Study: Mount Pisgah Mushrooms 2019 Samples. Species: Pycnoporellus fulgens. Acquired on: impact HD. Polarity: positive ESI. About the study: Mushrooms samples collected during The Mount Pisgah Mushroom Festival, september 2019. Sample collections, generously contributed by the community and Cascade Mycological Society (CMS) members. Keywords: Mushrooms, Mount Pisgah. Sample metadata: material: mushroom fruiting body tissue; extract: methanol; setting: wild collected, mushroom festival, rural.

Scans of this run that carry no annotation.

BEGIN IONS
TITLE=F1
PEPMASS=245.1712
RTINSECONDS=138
185.0606 6
167.0496 4
165.0700 3
153.0328 13
149.0751 3
141.0298 4
136.0381 8
132.0780 7
125.0360 6
124.9987 6
97.0356 3
91.0253 3
87.0716 5
86.0677 100
69.0389 10
END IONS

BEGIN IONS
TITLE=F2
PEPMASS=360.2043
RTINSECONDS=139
249.0295 4
245.0985 15
231.1545 10
229.0999 5
228.1043 4
215.1211 9
211.0837 7
207.0475 8
205.0515 4
202.1098 8
201.1054 100
197.1097 11
196.1253 4
195.0119 9
188.0505 4
185.1477 29
184.0960 8
183.0936 98
166.0634 5
166.0294 5
165.0686 5
156.0806 26
155.0952 5
153.0312 12
150.0340 4
148.0399 5
138.0685 24
137.0371 5
132.0784 29
116.0449 8
102.0282 25
87.0707 4
86.0674 42
84.0149 23
72.0500 40
70.0326 10
END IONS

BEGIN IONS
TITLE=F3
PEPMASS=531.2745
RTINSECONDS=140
531.2719 6
513.2628 4
470.2207 5
361.1631 10
343.1533 10
341.2081 7
314.2139 5
313.2122 25
304.1380 9
299.1629 5
285.1468 3
270.1698 3
252.1539 5
251.0762 3
245.1720 5
229.1222 12
228.1182 100
211.1632 4
201.1048 4
195.0104 7
192.0495 3
191.0476 45
187.0902 4
173.0366 3
172.0957 11
171.0927 94
157.0740 3
144.0985 9
143.0949 100
134.0209 15
86.0672 22
72.0497 5
END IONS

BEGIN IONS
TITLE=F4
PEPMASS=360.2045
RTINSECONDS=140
261.1286 4
245.0982 12
233.1313 3
233.0267 3
231.1518 4
229.1014 5
227.1033 4
227.0827 3
216.0808 5
215.1217 4
211.0898 6
202.1078 8
201.1050 100
197.1100 5
195.0102 7
188.0871 3
186.0896 3
185.1446 22
184.0957 11
183.0935 93
170.0717 5
156.0786 24
149.0398 3
148.0393 8
146.0961 3
138.0675 26
136.0408 3
132.0769 19
129.0792 6
126.0292 8
105.0388 5
102.0276 31
86.0676 31
84.0151 19
72.0500 22
70.0342 7
END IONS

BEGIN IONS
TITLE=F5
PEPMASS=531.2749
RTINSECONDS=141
531.2739 6
470.2200 4
398.2324 3
370.2366 4
362.1641 3
361.1641 10
344.1551 4
343.1512 10
341.2089 6
314.2166 4
313.2118 24
304.1387 10
299.1602 5
285.1415 3
245.1714 3
239.1589 4
229.1217 15
228.1187 100
195.0104 6
192.0513 3
191.0477 39
187.0887 4
173.0345 3
172.0960 9
171.0925 85
144.0989 9
143.0953 100
134.0211 11
86.0674 17
72.0501 4
END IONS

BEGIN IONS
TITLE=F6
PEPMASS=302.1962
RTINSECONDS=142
231.1514 3
209.0503 3
186.0902 6
171.0935 7
151.0166 4
144.0972 8
144.0440 7
143.0953 100
132.0778 10
128.0473 3
86.0670 14
72.0502 49
END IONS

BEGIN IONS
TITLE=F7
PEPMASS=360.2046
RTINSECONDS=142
343.1872 8
313.1110 6
245.0981 23
233.1337 10
231.1540 7
227.0759 6
216.0816 6
215.1222 8
202.1090 13
201.1053 100
198.0686 13
197.1106 12
185.1462 23
184.0956 7
183.0939 100
171.0571 14
170.0715 21
157.0776 7
156.0801 24
155.0951 10
153.0440 19
148.0387 14
146.0947 23
143.0589 9
138.0672 16
136.0390 6
132.0780 19
129.0401 8
126.0306 30
105.0406 17
102.0285 30
86.0682 61
84.0148 26
83.0323 7
72.0506 38
70.0353 12
END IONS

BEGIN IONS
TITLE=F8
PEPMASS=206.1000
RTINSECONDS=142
206.0997 33
164.0857 6
163.0733 4
162.0703 61
160.0545 7
147.0451 26
146.0377 19
134.0343 16
133.0286 100
122.0363 4
110.0339 19
109.0260 21
END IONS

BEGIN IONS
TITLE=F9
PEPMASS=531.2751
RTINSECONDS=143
531.2749 5
513.2650 3
470.2214 3
361.1624 8
344.1550 4
343.1508 13
341.2077 8
314.2163 4
313.2125 21
304.1394 9
299.1586 5
252.1548 4
245.1708 3
229.1210 13
228.1184 92
211.1653 4
191.0477 38
187.0883 5
173.0366 4
172.0952 11
171.0927 89
157.0764 4
144.0986 10
143.0952 100
134.0219 10
86.0678 13
72.0501 4
END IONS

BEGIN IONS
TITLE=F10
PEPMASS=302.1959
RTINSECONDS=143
231.1532 9
220.0841 3
189.1046 6
171.0929 7
169.0290 3
157.1112 9
146.0937 6
144.0983 4
144.0433 4
143.0951 100
132.0776 10
131.0610 4
111.0554 3
109.0399 3
100.0495 5
86.0676 34
72.0498 44
END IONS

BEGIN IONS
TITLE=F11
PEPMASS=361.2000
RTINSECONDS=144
343.1893 22
325.1751 8
261.0180 10
233.1339 26
216.0804 10
215.1237 10
201.1048 8
199.0535 8
198.0695 40
197.1090 10
188.0828 21
185.1452 5
183.0936 8
181.0407 14
180.0573 11
173.1083 26
172.0614 6
171.0561 50
170.0723 87
155.0977 13
154.0286 13
153.0433 23
152.0586 8
147.0984 7
146.0951 100
143.0589 14
136.0382 8
129.0418 15
126.0309 67
125.0465 6
120.0563 7
105.0395 13
101.0436 15
86.0676 49
84.0154 27
83.0314 20
END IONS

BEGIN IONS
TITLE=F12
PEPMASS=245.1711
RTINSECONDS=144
185.0598 4
137.0226 24
109.0380 3
105.0436 16
87.0703 4
86.0678 100
79.0249 4
69.0394 13
END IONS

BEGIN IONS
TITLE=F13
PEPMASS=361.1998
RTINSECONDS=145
343.1880 29
325.1776 9
266.1353 9
261.0196 8
233.1340 28
228.1185 6
216.0809 6
215.1227 11
201.1053 5
199.0545 7
198.0691 42
197.1084 7
188.0844 18
183.0939 12
181.0422 9
180.0561 10
173.1083 21
172.0588 5
171.0561 57
170.0721 100
155.0968 13
154.0271 15
153.0437 32
152.0603 9
147.0980 9
146.0950 99
143.0587 15
136.0399 6
129.0412 15
127.0324 7
126.0307 73
101.0437 12
98.0327 7
86.0676 50
84.0153 37
83.0313 28
END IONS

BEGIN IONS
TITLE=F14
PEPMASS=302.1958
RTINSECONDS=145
241.0691 6
231.1555 4
210.0739 3
205.0799 3
189.1051 17
189.0561 5
188.0517 54
185.1088 7
183.0430 4
181.0344 3
171.0929 4
159.0686 6
157.1117 47
149.0361 3
146.0948 27
146.0377 17
144.0986 4
144.0589 6
143.0949 31
141.0777 4
137.0364 7
136.0376 7
132.0767 8
131.0584 20
118.0599 19
118.0399 4
113.0446 5
111.0235 3
105.0420 5
96.0176 4
87.0706 4
86.0673 100
86.0308 5
85.0006 4
74.0301 3
72.0506 28
END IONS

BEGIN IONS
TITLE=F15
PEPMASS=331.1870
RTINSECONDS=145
329.1492 8
297.1310 13
255.1171 9
254.1367 13
243.1213 12
237.1080 37
226.0910 43
201.1058 22
200.1196 10
186.0664 15
183.0936 13
173.1087 9
171.0552 10
169.0408 37
168.0569 15
166.0656 59
158.0712 69
152.0125 17
146.0947 79
141.0787 27
141.0430 100
140.0587 23
132.0777 15
127.0517 9
126.0299 15
124.0147 34
113.0449 28
109.9985 14
99.0279 22
97.9941 9
96.0170 12
87.0710 9
87.0262 12
86.0679 68
84.0145 21
70.0337 8
END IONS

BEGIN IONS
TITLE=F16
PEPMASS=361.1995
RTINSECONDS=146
343.1880 25
325.1766 9
266.1363 6
261.0188 18
233.1334 23
229.1029 5
228.1174 9
216.0799 5
215.1220 8
199.0533 10
198.0694 42
197.1103 6
188.0834 21
183.0934 15
181.0412 9
180.0571 10
173.1082 24
171.0566 58
170.0720 95
155.0958 15
154.0278 12
153.0442 26
152.0596 7
147.0987 6
146.0949 100
143.0595 13
136.0383 7
129.0421 15
127.0321 5
126.0301 74
125.0459 6
101.0440 21
98.0323 9
86.0675 57
84.0152 38
83.0311 27
END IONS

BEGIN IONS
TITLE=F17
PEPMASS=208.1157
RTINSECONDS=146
208.1154 47
206.1002 9
164.0861 30
162.0702 19
160.0540 3
153.0570 4
147.0452 13
146.0378 11
138.0315 5
136.0521 9
134.0348 11
133.0283 43
122.0356 7
111.0372 5
110.0339 100
109.0260 93
END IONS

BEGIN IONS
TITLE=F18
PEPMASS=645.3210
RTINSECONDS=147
645.3204 18
627.3093 5
461.2376 7
460.2342 26
455.2557 20
438.2291 8
427.2609 15
410.2327 13
362.1674 6
361.1622 21
356.1833 15
353.2087 11
343.1618 16
342.1676 56
325.1409 14
304.1393 13
286.1463 11
285.1432 76
270.1676 8
268.1164 13
267.1323 9
257.1470 12
256.1146 7
254.1355 9
240.1188 5
228.1182 17
226.1032 11
191.0476 26
187.0715 12
186.0684 100
171.0931 28
158.0709 57
143.0949 23
141.0429 10
134.0209 6
86.0676 13
END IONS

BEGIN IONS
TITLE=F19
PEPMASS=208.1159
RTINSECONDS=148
208.1156 35
164.0861 25
162.0701 9
147.0453 5
146.0377 4
138.0314 6
136.0520 9
134.0356 6
133.0282 17
122.0356 22
110.0338 100
109.0260 87
87.0165 5
END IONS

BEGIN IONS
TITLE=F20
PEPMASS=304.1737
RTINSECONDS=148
233.1333 13
205.0801 9
203.1205 7
189.1044 4
189.0555 10
188.0516 100
183.0954 5
173.1083 22
170.0385 7
159.0692 21
157.1125 9
155.0959 8
147.0973 4
147.0417 4
146.0950 97
146.0380 32
144.0579 12
143.0948 6
141.0410 4
136.0396 3
132.0780 12
132.0588 9
131.0577 30
130.0415 3
118.0594 4
113.0460 12
96.0174 5
87.0713 5
86.0675 61
86.0302 8
74.0302 4
72.0500 15
END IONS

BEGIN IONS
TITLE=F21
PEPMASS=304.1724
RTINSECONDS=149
233.1332 17
215.1220 4
205.0803 11
203.1217 9
189.1051 6
189.0551 8
188.0516 100
183.0927 8
173.1087 26
171.0928 4
170.0393 9
159.0706 23
157.1117 7
155.0969 12
147.0991 6
147.0403 4
146.0951 91
146.0379 39
144.0589 14
143.0954 15
136.0382 5
132.0783 11
132.0581 13
131.0574 18
130.0408 5
127.0988 3
118.0613 8
118.0398 3
113.0456 11
96.0157 4
87.0718 4
86.0678 70
72.0501 22
END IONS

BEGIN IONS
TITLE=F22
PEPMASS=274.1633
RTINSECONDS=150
272.1004 5
208.1161 7
203.1198 7
171.0919 3
161.0381 3
158.0964 4
154.1006 7
147.0984 3
146.0951 40
143.0955 22
140.0857 3
140.0111 18
138.0386 6
137.0368 23
136.0384 100
130.0626 5
123.0546 4
119.0098 5
109.0405 5
95.0585 4
91.0258 3
86.0676 23
END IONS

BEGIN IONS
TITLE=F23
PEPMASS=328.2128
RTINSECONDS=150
326.1550 7
231.1529 4
230.1427 12
229.1386 100
215.1213 6
201.1095 4
197.1110 6
196.0234 3
194.0613 5
187.1259 3
187.0550 3
185.1467 11
183.1290 8
183.0933 4
173.1073 3
169.1135 24
165.0326 10
162.0902 5
159.0561 10
153.0343 6
146.0965 11
141.0416 5
137.0347 3
136.0520 4
132.0799 4
126.0299 4
124.0164 3
111.0175 3
86.0679 30
72.0498 11
70.0340 32
END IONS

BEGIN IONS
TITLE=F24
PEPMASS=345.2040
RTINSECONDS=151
311.1501 13
257.1364 37
256.1505 58
231.1184 33
212.0735 12
201.1051 17
200.0849 38
197.1096 52
196.1261 19
187.0887 22
186.1042 89
183.0569 69
182.0704 14
172.0881 23
169.0766 63
166.0289 97
155.0600 69
154.0754 67
152.0482 28
146.0949 89
141.0790 94
138.0330 35
132.0778 41
130.0629 13
127.0621 82
124.0525 14
120.0197 13
110.0351 29
101.0438 13
97.9962 15
89.0428 41
86.0678 100
84.0151 37
83.0309 17
72.0503 66
70.0344 19
END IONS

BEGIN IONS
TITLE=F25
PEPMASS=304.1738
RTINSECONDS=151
243.0538 5
217.0334 4
213.0379 5
203.1211 29
199.0663 5
188.0511 14
186.0918 6
183.0936 7
180.9962 6
173.1094 10
171.0921 12
162.0564 4
160.0545 7
159.0605 5
158.0965 8
157.1123 10
155.0949 5
147.0980 10
146.0953 100
146.0373 6
144.0701 5
143.0953 62
139.0527 4
137.0368 6
136.0386 38
133.0811 4
132.0775 23
132.0576 7
131.0585 23
113.0450 7
105.0439 4
86.0678 55
86.0311 4
84.0152 5
74.0301 7
72.0497 16
END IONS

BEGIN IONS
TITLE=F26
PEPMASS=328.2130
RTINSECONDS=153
328.2146 3
312.0608 14
297.0354 3
233.1333 4
231.1531 10
230.1414 4
229.1391 52
216.1251 3
215.1221 24
201.1034 3
197.1105 13
185.1455 6
183.1289 11
183.0936 4
170.1166 5
169.1129 100
165.0337 17
162.0909 7
159.0551 4
146.0938 9
141.0421 5
132.0777 6
86.0672 20
84.0148 3
74.0307 4
72.0501 15
70.0341 55
END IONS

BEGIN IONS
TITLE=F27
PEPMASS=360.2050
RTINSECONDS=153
257.1358 8
247.1502 7
243.1188 87
229.1017 50
225.1077 13
222.0957 11
217.0656 16
215.1220 41
201.1054 90
197.1104 97
195.0112 17
189.0687 60
184.0965 8
183.0937 73
182.1100 17
173.1091 8
171.0565 23
156.0811 11
155.0946 10
154.0270 19
153.0419 9
146.0951 78
144.0432 57
143.0954 25
138.0675 15
132.0780 68
129.0421 15
126.0306 52
120.0560 14
118.0608 11
102.0287 56
87.0707 8
86.0676 100
84.0152 32
83.0316 9
72.0501 49
END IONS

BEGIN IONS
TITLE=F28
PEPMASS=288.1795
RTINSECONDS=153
217.1380 12
210.0584 3
157.1125 9
147.0980 7
146.0952 100
144.0584 26
143.0589 5
135.0207 7
129.0783 9
115.0611 22
87.0704 3
86.0677 54
72.0505 5
END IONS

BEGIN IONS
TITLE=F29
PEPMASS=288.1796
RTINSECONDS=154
254.0887 4
217.1379 8
210.0592 5
157.1123 9
154.0352 4
153.0329 8
147.0986 7
146.0951 100
144.0579 36
143.0576 4
136.0245 3
135.0208 12
115.0615 23
87.0718 3
86.0674 54
END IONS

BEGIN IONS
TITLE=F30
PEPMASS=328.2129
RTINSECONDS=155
328.2083 4
243.1550 6
231.1537 5
229.1379 10
217.1368 5
216.1255 9
215.1217 100
213.1404 3
211.1256 3
197.1092 10
191.0144 4
185.1455 18
183.1301 8
170.1149 5
169.1132 73
167.0168 3
157.0766 3
153.0325 4
146.0947 3
86.0677 45
72.0498 17
70.0345 52
END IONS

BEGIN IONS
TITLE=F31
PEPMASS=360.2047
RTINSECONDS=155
342.0883 16
341.1961 12
309.1662 12
244.1254 9
243.1180 70
242.1348 22
229.1023 28
227.0560 12
219.1339 13
215.1188 12
201.1060 90
197.1104 71
195.0102 10
192.0476 37
189.1047 13
189.0688 19
183.0942 32
173.0041 19
171.0934 13
171.0566 23
166.0651 10
151.0197 10
146.0953 26
146.0377 9
143.0950 100
138.0333 19
132.0778 76
129.0415 20
126.0286 14
125.0471 15
120.0563 62
116.0443 17
102.0275 36
86.0679 67
84.0157 35
72.0499 73
END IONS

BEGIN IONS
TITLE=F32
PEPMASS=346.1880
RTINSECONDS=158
257.1341 22
247.1491 5
225.1067 6
222.0975 13
201.0691 10
198.1157 9
197.1103 49
188.1288 6
187.1251 66
187.0876 10
175.0881 13
174.0735 7
173.0717 94
169.0754 5
157.0733 7
156.0617 5
156.0457 5
155.0603 37
147.0977 5
146.0950 100
142.0982 10
142.0637 5
140.0474 10
136.0379 6
132.0785 12
130.0626 27
128.0458 9
127.0626 5
112.0487 6
110.0348 6
102.0279 87
101.0435 7
86.0674 57
84.0148 29
74.0296 7
72.0503 10
END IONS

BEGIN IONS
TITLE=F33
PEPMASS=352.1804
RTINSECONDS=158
336.1570 3
221.1104 4
166.0658 11
159.0913 20
153.0196 6
152.0349 100
136.0388 9
135.0070 7
120.0558 13
114.0654 3
72.0497 4
END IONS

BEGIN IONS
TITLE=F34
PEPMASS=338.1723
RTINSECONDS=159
338.1722 9
320.1609 10
302.1496 4
152.0349 11
137.0228 18
136.0384 100
120.0556 3
END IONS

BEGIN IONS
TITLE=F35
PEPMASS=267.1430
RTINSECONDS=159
267.1421 100
251.0428 28
224.0775 27
221.0747 35
208.0420 28
195.0108 22
191.0488 22
189.0719 64
189.0312 24
180.0412 30
167.0125 24
166.0649 29
163.0190 34
153.0328 56
152.0137 38
149.0337 24
148.0525 36
148.0162 27
144.0571 31
139.0163 36
138.0323 25
137.0365 29
136.0384 40
135.0203 42
133.0756 22
131.0624 36
124.0151 24
121.0391 24
120.0547 42
120.0196 28
119.0594 49
109.0397 31
106.0420 25
105.0421 50
91.0262 39
86.0313 44
END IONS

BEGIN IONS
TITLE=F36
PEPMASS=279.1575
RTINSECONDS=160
205.0689 7
166.0663 12
165.0342 3
121.0586 4
121.0394 4
120.0556 60
87.0704 6
86.0677 100
84.0154 3
69.0385 8
END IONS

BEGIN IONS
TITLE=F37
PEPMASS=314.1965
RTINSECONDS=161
312.1964 18
265.1045 8
253.1225 10
248.0411 14
243.1558 49
223.0903 10
217.0538 5
211.0060 9
186.0828 7
185.0625 16
184.0764 5
183.0447 18
171.0089 37
169.0763 6
168.0218 11
166.0664 5
161.0751 5
157.1140 18
153.0317 6
147.0555 6
146.0943 11
144.0582 8
143.0120 8
141.0787 19
137.0356 10
136.0396 5
128.0192 6
127.0083 100
115.0126 21
99.0163 5
98.0319 5
93.0423 7
91.0261 6
86.0678 36
86.0307 9
70.0342 28
END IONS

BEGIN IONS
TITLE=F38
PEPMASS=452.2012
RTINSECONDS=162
274.0898 6
256.0786 13
220.1199 9
211.0545 6
200.0569 3
199.0532 31
181.0413 17
153.0439 19
146.0414 6
145.0382 100
136.0160 5
130.0259 19
127.0256 11
99.0281 39
84.0154 5
END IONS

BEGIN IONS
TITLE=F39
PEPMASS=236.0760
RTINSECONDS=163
236.0756 8
195.0659 8
194.0631 100
166.0655 27
164.0502 17
162.0699 3
157.0783 4
152.0484 5
148.0540 24
138.0698 8
124.0158 5
120.0560 18
105.0438 7
91.0269 5
86.0307 5
END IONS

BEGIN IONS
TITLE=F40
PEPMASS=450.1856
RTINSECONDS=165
306.0637 9
288.0523 11
274.0896 8
257.0630 3
256.0786 11
249.0397 4
243.0287 3
239.0514 3
231.0276 7
211.0542 6
200.0563 4
199.0533 45
195.0252 22
185.0187 4
181.0412 19
179.0086 4
177.9977 21
177.0130 74
175.0583 7
159.9847 7
159.0626 6
154.0472 3
153.0442 26
149.0160 5
146.0410 6
145.0382 100
136.0164 6
131.0242 10
130.0259 83
127.0260 12
112.0135 4
99.0281 46
91.9885 6
84.0156 11
END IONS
